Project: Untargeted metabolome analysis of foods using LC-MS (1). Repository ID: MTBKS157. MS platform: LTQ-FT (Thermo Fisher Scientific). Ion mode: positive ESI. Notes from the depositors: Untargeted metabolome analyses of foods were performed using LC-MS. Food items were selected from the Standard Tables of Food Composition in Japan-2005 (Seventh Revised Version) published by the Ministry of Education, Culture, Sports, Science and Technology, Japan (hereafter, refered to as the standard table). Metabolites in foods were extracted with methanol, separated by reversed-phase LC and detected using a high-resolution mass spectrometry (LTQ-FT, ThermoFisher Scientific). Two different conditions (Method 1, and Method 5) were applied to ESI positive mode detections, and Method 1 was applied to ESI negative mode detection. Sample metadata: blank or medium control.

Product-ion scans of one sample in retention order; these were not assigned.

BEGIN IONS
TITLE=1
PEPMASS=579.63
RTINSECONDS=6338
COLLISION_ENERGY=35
451.97 11
483.23 16
489.77 22
498.80 4
505.85 100
533.78 5
542.35 4
END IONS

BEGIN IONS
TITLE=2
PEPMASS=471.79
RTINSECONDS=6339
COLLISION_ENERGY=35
430.90 57
435.20 18
447.62 29
449.76 21
451.37 58
453.86 98
458.77 29
461.75 25
464.24 100
471.80 17
END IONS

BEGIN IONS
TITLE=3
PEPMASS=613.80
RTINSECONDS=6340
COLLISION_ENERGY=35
576.21 100
581.14 43
586.41 19
590.76 48
606.23 15
END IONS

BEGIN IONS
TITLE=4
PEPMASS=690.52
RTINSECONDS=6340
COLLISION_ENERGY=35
479.58 34
572.44 20
645.72 64
646.71 22
648.67 25
662.47 93
672.37 31
679.53 100
690.37 19
END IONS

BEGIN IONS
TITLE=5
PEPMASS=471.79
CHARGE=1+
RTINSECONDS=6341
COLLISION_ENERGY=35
217.96 7
430.42 26
431.65 7
435.39 5
451.06 100
453.88 29
454.54 3
458.26 11
462.73 14
END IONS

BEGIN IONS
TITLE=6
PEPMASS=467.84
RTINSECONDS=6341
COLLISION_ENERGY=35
363.88 18
377.97 14
392.85 7
408.94 100
426.48 7
431.50 7
436.15 8
444.78 6
452.27 7
459.95 8
END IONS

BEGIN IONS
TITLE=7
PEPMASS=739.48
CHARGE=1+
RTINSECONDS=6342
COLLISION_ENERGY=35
650.66 11
665.58 100
666.84 21
680.14 23
724.26 17
END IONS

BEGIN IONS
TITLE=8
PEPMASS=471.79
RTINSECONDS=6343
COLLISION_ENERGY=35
174.73 21
428.02 30
431.54 85
435.21 20
437.36 31
440.96 61
443.09 60
451.36 100
453.92 68
457.33 24
END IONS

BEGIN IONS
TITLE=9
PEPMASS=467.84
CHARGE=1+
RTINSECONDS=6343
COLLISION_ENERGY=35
361.76 5
363.76 14
377.83 15
408.89 100
423.21 11
430.28 4
439.36 5
447.32 9
449.97 7
467.77 9
END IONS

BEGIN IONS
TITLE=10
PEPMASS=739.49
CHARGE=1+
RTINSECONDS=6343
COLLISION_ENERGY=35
649.65 23
650.49 14
665.56 100
666.49 18
667.42 5
END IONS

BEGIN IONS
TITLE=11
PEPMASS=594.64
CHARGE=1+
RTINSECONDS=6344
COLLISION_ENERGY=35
296.20 10
504.23 14
504.84 86
520.73 100
521.81 32
524.85 8
548.57 12
550.76 26
580.11 14
594.54 14
END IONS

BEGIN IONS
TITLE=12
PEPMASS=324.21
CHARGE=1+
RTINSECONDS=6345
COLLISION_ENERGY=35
212.16 4
268.11 100
END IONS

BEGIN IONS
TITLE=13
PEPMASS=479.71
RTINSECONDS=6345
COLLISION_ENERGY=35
373.68 6
389.75 100
390.73 18
407.70 12
418.15 3
434.73 62
435.87 42
439.80 6
452.32 7
456.89 6
END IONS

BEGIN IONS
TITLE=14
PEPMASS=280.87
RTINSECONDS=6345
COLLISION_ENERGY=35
240.00 4
262.79 100
265.05 59
280.90 7
END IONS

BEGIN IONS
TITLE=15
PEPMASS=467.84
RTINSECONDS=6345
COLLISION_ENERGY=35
295.39 3
363.86 33
365.34 22
378.01 30
408.32 9
409.01 100
421.17 7
447.15 18
448.45 23
449.05 11
END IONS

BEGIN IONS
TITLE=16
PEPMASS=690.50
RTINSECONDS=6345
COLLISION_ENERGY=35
346.73 26
644.17 41
648.63 35
649.42 100
END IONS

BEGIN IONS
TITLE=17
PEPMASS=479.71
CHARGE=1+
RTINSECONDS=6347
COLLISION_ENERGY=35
389.78 100
390.61 7
407.58 20
434.87 81
435.90 32
452.66 5
464.79 10
471.06 4
END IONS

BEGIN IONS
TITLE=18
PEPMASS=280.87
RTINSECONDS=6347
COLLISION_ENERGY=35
183.08 4
235.11 7
237.07 7
249.03 9
253.13 4
260.79 9
262.88 94
265.03 100
268.59 6
271.22 5
END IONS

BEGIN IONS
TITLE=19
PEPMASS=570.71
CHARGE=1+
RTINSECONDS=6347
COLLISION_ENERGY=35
480.60 42
496.88 100
497.75 12
528.97 6
533.18 14
552.71 13
556.77 43
570.75 3
END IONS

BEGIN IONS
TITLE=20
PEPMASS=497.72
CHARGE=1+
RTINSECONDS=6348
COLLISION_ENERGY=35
294.13 8
376.52 18
407.68 28
435.00 8
457.06 6
459.84 40
461.52 20
477.23 100
489.77 73
END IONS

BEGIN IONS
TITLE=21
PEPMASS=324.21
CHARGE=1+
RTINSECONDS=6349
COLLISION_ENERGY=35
212.27 4
268.28 100
310.97 6
END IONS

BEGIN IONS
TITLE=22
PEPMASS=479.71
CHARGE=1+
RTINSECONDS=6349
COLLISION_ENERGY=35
389.78 100
390.90 8
407.52 9
417.79 6
434.86 68
435.92 53
436.76 3
452.62 3
457.09 3
464.74 5
END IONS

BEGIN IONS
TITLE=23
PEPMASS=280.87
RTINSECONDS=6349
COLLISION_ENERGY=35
260.27 8
262.93 96
265.09 100
271.58 4
272.37 8
281.02 9
END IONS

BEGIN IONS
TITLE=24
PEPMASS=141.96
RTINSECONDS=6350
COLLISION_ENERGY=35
97.79 100
113.83 4
END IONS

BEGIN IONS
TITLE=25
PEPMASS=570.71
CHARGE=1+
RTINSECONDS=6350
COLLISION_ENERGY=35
365.11 12
480.94 10
496.85 100
510.10 8
534.69 11
539.66 14
549.75 7
END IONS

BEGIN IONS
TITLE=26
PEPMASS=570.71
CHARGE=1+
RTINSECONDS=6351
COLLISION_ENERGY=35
480.81 48
481.72 6
496.14 15
496.86 100
523.83 3
529.89 4
547.67 9
550.95 9
552.96 5
558.98 9
END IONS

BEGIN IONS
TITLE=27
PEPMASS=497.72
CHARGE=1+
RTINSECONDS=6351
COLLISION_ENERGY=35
364.18 18
408.02 22
423.01 31
438.20 50
440.06 20
449.89 80
452.32 100
460.32 26
477.50 24
480.12 60
END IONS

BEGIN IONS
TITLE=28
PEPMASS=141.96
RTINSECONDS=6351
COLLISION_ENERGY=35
97.88 100
113.89 4
END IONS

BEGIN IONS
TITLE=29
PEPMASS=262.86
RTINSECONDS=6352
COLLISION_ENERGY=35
163.13 4
172.84 98
174.88 100
190.80 27
203.03 6
218.95 42
244.95 6
248.81 33
END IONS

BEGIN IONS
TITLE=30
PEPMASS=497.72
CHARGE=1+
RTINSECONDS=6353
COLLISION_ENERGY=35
363.96 23
422.95 18
424.56 18
456.47 53
469.71 12
475.24 29
477.42 100
479.69 57
480.49 31
483.51 48
END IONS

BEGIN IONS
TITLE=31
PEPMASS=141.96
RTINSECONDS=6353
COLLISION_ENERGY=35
97.78 100
113.91 5
END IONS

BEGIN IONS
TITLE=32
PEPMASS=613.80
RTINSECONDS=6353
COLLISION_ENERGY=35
377.09 33
522.95 10
523.84 100
524.68 5
539.71 17
567.87 41
570.01 22
577.94 13
596.07 29
599.18 41
END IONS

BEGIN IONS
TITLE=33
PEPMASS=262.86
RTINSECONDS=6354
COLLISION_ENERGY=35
172.75 92
174.85 100
190.83 29
218.96 42
231.54 7
234.91 5
236.77 4
244.90 5
248.98 12
262.74 4
END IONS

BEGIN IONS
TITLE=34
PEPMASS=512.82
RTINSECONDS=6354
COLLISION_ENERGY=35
326.35 12
453.33 21
453.95 63
466.86 100
470.38 8
471.81 22
473.37 18
475.41 32
476.39 28
484.37 12
END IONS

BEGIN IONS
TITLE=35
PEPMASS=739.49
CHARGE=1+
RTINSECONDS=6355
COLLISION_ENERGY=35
468.97 3
649.66 47
653.06 10
665.54 100
666.84 10
667.72 14
668.32 5
693.10 3
702.35 9
END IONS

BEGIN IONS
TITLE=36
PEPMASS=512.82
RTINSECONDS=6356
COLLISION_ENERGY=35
438.97 26
451.94 6
453.29 35
453.92 100
466.86 97
471.65 42
483.50 6
492.11 9
495.36 21
499.31 6
END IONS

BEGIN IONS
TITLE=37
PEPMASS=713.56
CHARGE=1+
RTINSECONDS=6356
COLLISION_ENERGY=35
611.01 74
623.86 58
624.84 9
639.56 51
653.16 100
671.99 20
695.46 14
END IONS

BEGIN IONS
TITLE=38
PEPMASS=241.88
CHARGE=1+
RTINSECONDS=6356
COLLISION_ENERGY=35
156.95 3
197.98 17
200.80 5
213.88 100
232.90 5
END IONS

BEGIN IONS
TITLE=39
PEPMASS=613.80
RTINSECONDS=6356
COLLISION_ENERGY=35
339.10 100
521.90 66
523.94 13
542.78 19
567.68 87
577.70 61
END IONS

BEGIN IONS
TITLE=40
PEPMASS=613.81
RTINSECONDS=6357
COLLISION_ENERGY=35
190.58 10
307.29 28
523.89 52
533.74 20
592.97 100
END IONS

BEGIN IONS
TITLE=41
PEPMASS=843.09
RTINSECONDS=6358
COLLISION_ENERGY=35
320.54 42
692.61 51
806.58 100
END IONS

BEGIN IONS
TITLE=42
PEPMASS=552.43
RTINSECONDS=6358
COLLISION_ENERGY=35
461.66 9
462.28 10
477.86 9
493.81 14
496.05 14
507.72 19
515.01 100
538.88 5
END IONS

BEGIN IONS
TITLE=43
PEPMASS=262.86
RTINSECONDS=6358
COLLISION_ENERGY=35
172.92 95
174.77 100
190.90 40
219.00 57
235.13 4
244.97 4
249.05 8
263.03 5
END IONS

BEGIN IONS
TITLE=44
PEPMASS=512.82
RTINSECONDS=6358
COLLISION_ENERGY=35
175.20 3
438.84 8
453.88 100
466.83 72
471.28 13
492.26 6
END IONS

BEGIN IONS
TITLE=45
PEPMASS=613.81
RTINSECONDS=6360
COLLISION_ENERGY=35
523.85 100
572.31 29
577.11 92
605.49 25
END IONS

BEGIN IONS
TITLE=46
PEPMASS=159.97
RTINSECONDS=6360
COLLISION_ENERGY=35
115.86 81
131.70 13
141.83 100
160.03 9
END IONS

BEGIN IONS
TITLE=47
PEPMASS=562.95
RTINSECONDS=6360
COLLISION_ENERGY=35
235.78 62
434.82 40
460.19 31
472.75 42
486.77 24
497.92 82
502.95 86
522.26 100
526.92 92
553.88 81
END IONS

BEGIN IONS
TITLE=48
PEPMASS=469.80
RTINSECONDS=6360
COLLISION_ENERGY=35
364.02 30
434.22 100
439.83 33
449.30 27
451.89 31
END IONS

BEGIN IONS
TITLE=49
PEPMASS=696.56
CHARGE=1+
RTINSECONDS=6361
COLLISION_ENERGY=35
606.95 100
615.68 13
622.86 39
644.21 18
650.01 23
659.33 62
668.26 23
682.01 30
END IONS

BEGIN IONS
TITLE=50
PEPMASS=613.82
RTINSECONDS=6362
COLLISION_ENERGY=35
523.67 100
541.70 62
576.78 54
579.80 13
590.51 59
594.23 21
END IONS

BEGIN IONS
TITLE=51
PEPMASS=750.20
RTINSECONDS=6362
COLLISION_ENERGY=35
721.15 88
737.05 100
END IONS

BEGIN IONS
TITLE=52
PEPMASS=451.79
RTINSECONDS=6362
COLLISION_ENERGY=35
317.80 5
361.95 100
377.88 5
390.05 8
406.88 11
414.16 12
423.03 7
424.68 13
430.87 10
436.69 13
END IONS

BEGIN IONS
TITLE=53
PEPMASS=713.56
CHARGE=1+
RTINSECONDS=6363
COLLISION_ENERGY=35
623.71 100
639.71 81
698.62 5
END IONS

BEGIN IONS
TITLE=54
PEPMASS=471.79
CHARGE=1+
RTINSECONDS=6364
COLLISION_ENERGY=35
275.06 33
332.52 10
413.04 31
431.76 24
449.52 25
453.92 51
457.83 100
471.82 24
END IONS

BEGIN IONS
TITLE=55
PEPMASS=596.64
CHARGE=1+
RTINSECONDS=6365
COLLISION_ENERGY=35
274.73 13
505.14 26
506.60 100
522.79 71
523.61 19
524.41 18
END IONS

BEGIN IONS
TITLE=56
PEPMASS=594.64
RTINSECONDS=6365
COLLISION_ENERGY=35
504.76 91
520.78 100
548.81 15
557.27 13
END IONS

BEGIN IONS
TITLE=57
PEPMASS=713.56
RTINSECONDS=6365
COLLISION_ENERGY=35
246.38 41
594.54 16
623.96 100
624.70 22
639.88 30
698.69 33
END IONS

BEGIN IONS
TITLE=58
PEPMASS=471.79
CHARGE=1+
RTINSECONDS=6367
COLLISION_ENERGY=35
312.10 23
409.87 13
410.95 9
425.38 33
431.70 15
434.83 41
440.69 14
453.83 100
462.17 29
464.91 16
END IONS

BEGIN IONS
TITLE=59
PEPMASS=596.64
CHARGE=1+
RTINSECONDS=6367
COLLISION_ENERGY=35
506.72 55
521.63 4
522.84 100
524.43 12
525.34 6
559.22 3
567.85 10
END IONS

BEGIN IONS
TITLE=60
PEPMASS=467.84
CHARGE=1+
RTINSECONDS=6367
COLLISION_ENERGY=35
363.96 38
377.60 3
405.92 6
408.94 100
421.80 5
439.87 8
453.98 6
END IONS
